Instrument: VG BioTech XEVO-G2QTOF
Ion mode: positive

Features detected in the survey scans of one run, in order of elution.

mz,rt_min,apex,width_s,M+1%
201.164,4.06,1.1e3,1,16
468.241,4.06,8.0e2,2,-
182.193,4.06,7.0e2,1,-
127.039,4.07,6.0e2,3,-
293.225,4.07,6.1e2,1,-
574.377,4.07,1.1e3,0,-
950.547,4.07,6.5e2,1,25
825.368,4.08,5.9e2,1,-
465.104,4.08,9.3e2,3,-
671.366,4.08,5.4e2,2,-
463.328,4.08,1.3e3,4,37
271.205,4.08,1.3e3,3,-
123.117,4.08,1.0e3,3,-
537.361,4.08,7.2e2,2,33
1400.270,4.08,5.8e2,1,120
325.113,4.08,1.6e3,3,-
468.232,4.08,6.9e2,1,-
754.448,4.09,2.1e3,2,-
303.051,4.09,1.9e3,3,-
1400.247,4.09,8.5e2,2,-
735.447,4.09,6.2e2,1,-
414.345,4.09,1.6e3,3,-
330.250,4.09,1.2e3,2,-
293.227,4.09,9.7e2,1,-
771.454,4.09,8.2e2,3,54
314.141,4.09,6.8e2,3,-
575.395,4.09,1.5e3,3,33
950.541,4.09,9.7e2,1,-
251.178,4.09,6.7e2,3,20
575.386,4.09,1.1e3,2,46
916.515,4.09,7.8e2,2,-
375.183,4.09,7.6e2,3,-
1095.554,4.09,6.0e2,1,56
575.409,4.09,5.9e2,1,-
347.259,4.09,1.7e3,3,-
449.107,4.09,9.5e2,1,-
273.132,4.09,7.0e2,1,-
596.169,4.09,5.6e2,3,-
934.511,4.09,1.3e3,2,-
753.329,4.09,9.4e2,2,56
209.118,4.09,7.6e2,3,-
477.196,4.09,6.0e2,3,-
396.335,4.10,1.6e3,3,-
312.242,4.10,1.2e3,3,-
971.461,4.10,7.7e2,3,47
145.050,4.10,6.5e2,3,-
735.425,4.10,5.9e2,3,-
271.207,4.10,1.4e3,3,-
253.195,4.10,1.2e3,3,28
950.522,4.10,9.5e2,1,50
394.319,4.10,9.3e2,2,-
825.378,4.10,6.0e2,1,-
209.113,4.10,5.5e2,1,-
755.339,4.10,1.2e3,1,-
283.242,4.10,5.9e2,3,-
287.056,4.10,2.0e3,3,-
824.366,4.10,5.4e2,2,-
219.174,4.11,7.4e2,1,-
915.522,4.11,7.2e2,1,-
293.228,4.11,6.3e2,1,-
608.290,4.11,7.8e2,1,-
314.136,4.12,6.6e2,2,-
537.362,4.12,6.4e2,1,-
933.524,4.12,9.5e2,1,-
557.388,4.12,6.6e2,1,-
476.201,4.12,6.3e2,1,-
395.341,4.13,7.9e2,1,-
375.179,4.13,5.5e2,1,-
203.179,4.13,7.2e2,4,-
375.312,4.14,5.7e2,1,-
219.174,4.14,1.2e3,4,-
201.164,4.14,1.1e3,5,-
329.245,4.15,6.6e2,1,-
111.019,4.15,5.4e2,0,-
608.296,4.15,7.7e2,2,-
237.184,4.15,5.5e2,4,-
590.270,4.16,5.5e2,1,-
624.283,4.16,9.7e2,3,-
314.140,4.16,5.9e2,2,-
565.213,4.19,9.9e2,3,17
158.005,4.19,6.2e2,2,-
433.113,4.19,1.4e3,3,-
606.275,4.20,1.1e3,3,33
459.285,4.20,7.6e2,1,-
506.203,4.20,1.4e3,2,-
563.197,4.20,9.2e2,1,-
423.286,4.20,6.6e2,1,-
606.269,4.20,7.3e2,1,-
666.405,4.20,6.0e2,3,-
621.358,4.21,1.2e3,2,44
563.191,4.21,6.8e2,1,-
441.294,4.21,9.1e2,3,-
609.308,4.21,5.8e2,3,-
621.349,4.22,1.3e3,2,-
459.303,4.22,1.3e3,1,-
463.328,4.22,9.5e2,4,28
459.298,4.22,1.4e3,1,-
659.310,4.22,6.2e2,2,-
609.284,4.22,6.0e2,3,-
606.276,4.22,7.4e2,2,-
